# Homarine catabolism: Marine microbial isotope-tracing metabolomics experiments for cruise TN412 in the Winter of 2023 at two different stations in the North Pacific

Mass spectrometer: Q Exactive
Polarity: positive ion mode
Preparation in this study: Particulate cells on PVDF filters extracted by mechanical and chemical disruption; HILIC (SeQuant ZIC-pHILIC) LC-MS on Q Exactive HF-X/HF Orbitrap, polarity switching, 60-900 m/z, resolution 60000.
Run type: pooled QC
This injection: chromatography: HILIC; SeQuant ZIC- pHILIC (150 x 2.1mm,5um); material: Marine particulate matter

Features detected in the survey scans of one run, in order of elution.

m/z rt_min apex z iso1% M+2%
155.093 7.87 8.7e4 - - -
125.108 7.87 7.8e4 - - -
167.093 7.87 6.9e4 - - -
108.056 7.87 6.2e4 - - -
137.027 7.87 6.2e4 - - -
153.077 7.87 5.7e4 - - -
145.097 7.87 4.5e4 - - -
105.045 7.87 4.4e4 - - -
126.103 7.87 4.0e4 - - -
141.114 7.87 4.0e4 - - -
96.056 7.87 3.9e4 - - -
205.119 7.87 3.5e4 - - -
189.123 7.88 1.8e5 - - -
226.937 7.88 7.1e4 - - -
102.034 7.88 4.3e4 - - -
202.922 7.90 4.8e4 - - -
124.051 7.90 4.4e4 - - -
112.175 7.90 4.4e4 - - -
215.088 7.90 4.2e4 - - -
121.090 7.90 3.9e4 - - -
166.046 7.90 3.4e4 - - -
118.420 7.91 7.7e4 - - -
256.059 7.91 6.0e4 - - -
182.118 7.91 5.7e4 - - -
115.123 7.91 5.5e4 - - -
191.111 7.91 4.8e4 - - -
177.076 7.91 3.7e4 - - -
135.102 7.91 3.4e4 - - -
96.089 7.93 2.7e5 - - -
216.095 7.93 4.2e4 - - -
212.033 7.94 1.1e5 - - -
199.058 7.94 7.8e4 - - -
204.044 7.97 9.2e4 - - -
118.420 7.99 2.1e5 - - -
101.083 7.99 6.8e4 - - -
118.018 8.00 1.3e5 - - -
140.068 8.00 1.1e5 - - -
113.110 8.04 1.8e5 - - -
235.081 8.04 1.7e5 - - -
146.981 8.04 1.1e5 - - -
228.196 8.04 9.4e4 - - -
213.094 8.04 9.2e4 - - -
173.042 8.04 8.8e4 - - -
250.051 8.05 1.5e5 - - -
193.095 8.05 1.1e5 - - -
215.088 8.05 8.5e4 - - -
95.050 8.05 8.1e4 - - -
102.055 8.05 7.2e4 - - -
117.754 8.07 2.5e5 - - -
133.032 8.07 1.8e5 - - -
191.111 8.07 9.2e4 - - -
122.094 8.07 8.0e4 - - -
118.421 8.08 2.3e5 - - -
445.165 8.08 1.3e5 - - -
123.103 8.08 8.8e4 - - -
312.041 8.10 1.6e5 - - -
192.952 8.10 9.2e4 - - -
136.022 8.10 7.0e4 - - -
128.082 8.11 2.6e5 - - -
232.120 8.11 2.5e5 - - -
125.082 8.11 2.5e5 - - -
195.088 8.11 1.3e5 - - -
183.077 8.11 1.3e5 - - -
318.951 8.11 1.2e5 - - -
95.025 8.11 1.2e5 - - -
198.088 8.11 1.0e5 - - -
242.150 8.14 2.2e5 - - -
161.092 8.14 9.0e4 - - -
94.066 8.14 8.0e4 - - -
133.072 8.16 5.7e4 - - -
155.054 8.17 1.4e5 - - -
353.936 8.17 6.2e4 - - -
144.066 8.17 4.8e4 - - -
324.077 8.19 5.7e4 - - -
343.296 8.21 4.7e4 - - -
248.170 8.21 3.9e4 - - -
216.067 8.21 3.4e4 - - -
203.139 8.21 3.3e4 - - -
89.108 8.21 3.2e4 - - -
96.089 8.22 2.5e5 - - -
136.087 8.22 2.5e5 - - -
123.067 8.22 2.4e5 - - -
126.066 8.22 1.9e5 - - -
165.114 8.22 1.3e5 - - -
109.076 8.22 1.2e5 - - -
176.093 8.22 1.0e5 - - -
108.056 8.22 9.6e4 - - -
114.066 8.22 8.7e4 - - -
144.077 8.22 8.3e4 - - -
100.051 8.22 7.5e4 - - -
127.087 8.22 6.9e4 - - -
113.046 8.22 6.3e4 - - -
231.134 8.22 6.0e4 - - -
195.123 8.22 5.7e4 - - -
233.113 8.22 5.2e4 - - -
151.062 8.22 5.1e4 - - -
96.045 8.22 4.2e4 - - -
155.082 8.22 3.4e4 - - -
73.065 8.24 4.2e4 - - -
230.248 8.24 3.7e4 - - -
153.139 8.24 3.1e4 - - -
98.985 8.24 3.1e4 - - -
290.086 8.25 1.2e5 - - -
290.269 8.25 4.8e4 - - -
113.110 8.27 1.5e5 - - -
268.104 8.27 1.2e5 - - -
113.000 8.27 9.6e4 - - -
123.021 8.27 7.8e4 - - -
142.086 8.27 6.1e4 - - -
163.013 8.27 5.8e4 - - -
338.056 8.27 4.3e4 - - -
220.133 8.28 6.1e4 - - -
130.086 8.28 5.4e4 - - -
236.073 8.30 1.1e5 - - -
180.952 8.30 5.6e4 - - -
152.047 8.30 4.6e4 - - -
231.028 8.30 4.2e4 - - -
313.996 8.30 4.2e4 - - -
229.995 8.30 3.0e4 - - -
122.071 8.33 2.3e5 - - -
97.077 8.33 2.2e5 - - -
140.082 8.33 2.1e5 - - -
137.082 8.33 2.1e5 - - -
123.067 8.33 1.6e5 - - -
151.098 8.33 1.4e5 - - -
136.087 8.33 1.1e5 - - -
149.082 8.33 1.1e5 - - -
165.114 8.33 8.4e4 - - -
96.081 8.33 6.8e4 - - -
148.087 8.33 6.8e4 - - -
138.066 8.33 6.0e4 - - -
153.077 8.33 5.4e4 - - -
193.021 8.33 3.5e4 - - -
210.962 8.33 3.3e4 - - -
340.348 8.34 4.0e4 - - -
136.062 8.34 3.7e4 - - -
354.051 8.36 2.0e5 - - -
257.153 8.36 4.3e4 - - -
102.128 8.38 3.8e4 - - -
135.102 8.38 3.2e4 - - -
188.071 8.39 2.1e5 - - -
138.043 8.39 6.6e4 - - -
109.102 8.39 4.0e4 - - -
332.097 8.41 4.3e4 - - -
222.113 8.41 3.1e4 - - -
307.044 8.42 8.6e4 - - -
152.071 8.42 8.0e4 - - -
399.109 8.42 6.1e4 - - -
146.081 8.42 5.1e4 - - -
259.148 8.42 4.4e4 - - -
257.267 8.42 4.2e4 - - -
195.996 8.42 3.6e4 - - -
160.108 8.42 3.4e4 - - -
502.158 8.42 3.2e4 - - -
314.146 8.42 3.0e4 - - -
205.097 8.44 1.6e5 - - -
88.113 8.44 6.7e4 - - -
166.050 8.44 4.6e4 - - -
189.074 8.44 3.8e4 - - -
126.092 8.44 3.4e4 - - -
160.097 8.45 2.8e5 1 11 -
279.159 8.45 4.7e4 - - -
112.175 8.45 4.1e4 - - -
282.030 8.45 3.5e4 - - -
118.123 8.45 3.2e4 - - -
492.324 8.48 3.2e4 - - -
112.421 8.48 3.2e4 - - -
168.946 8.50 1.0e5 - - -
316.189 8.50 5.2e4 - - -
187.945 8.50 3.1e4 - - -
198.185 8.51 5.4e4 - - -
341.104 8.51 5.2e4 - - -
144.928 8.53 3.5e4 - - -
274.910 8.59 6.3e4 - - -
115.123 8.59 5.6e4 - - -
208.100 8.59 4.0e4 - - -
188.038 8.59 3.8e4 - - -
201.025 8.59 3.8e4 - - -
199.169 8.59 3.6e4 - - -
174.124 8.61 4.3e4 - - -
110.072 8.62 1.8e5 - - -
137.082 8.62 1.4e5 - - -
179.093 8.62 9.6e4 - - -
136.087 8.62 9.5e4 - - -
154.098 8.62 6.9e4 - - -
220.119 8.62 6.9e4 - - -
150.103 8.62 4.6e4 - - -
217.120 8.62 4.4e4 - - -
208.120 8.62 4.2e4 - - -
167.093 8.62 3.9e4 - - -
218.104 8.62 3.7e4 - - -
139.098 8.62 3.6e4 - - -
347.145 8.62 3.4e4 - - -
209.104 8.62 3.2e4 - - -
173.082 8.62 3.0e4 - - -
94.046 8.64 2.1e5 - - -
112.051 8.64 1.5e5 - - -
225.079 8.64 3.6e4 - - -
141.114 8.64 3.2e4 - - -
154.059 8.64 3.1e4 - - -
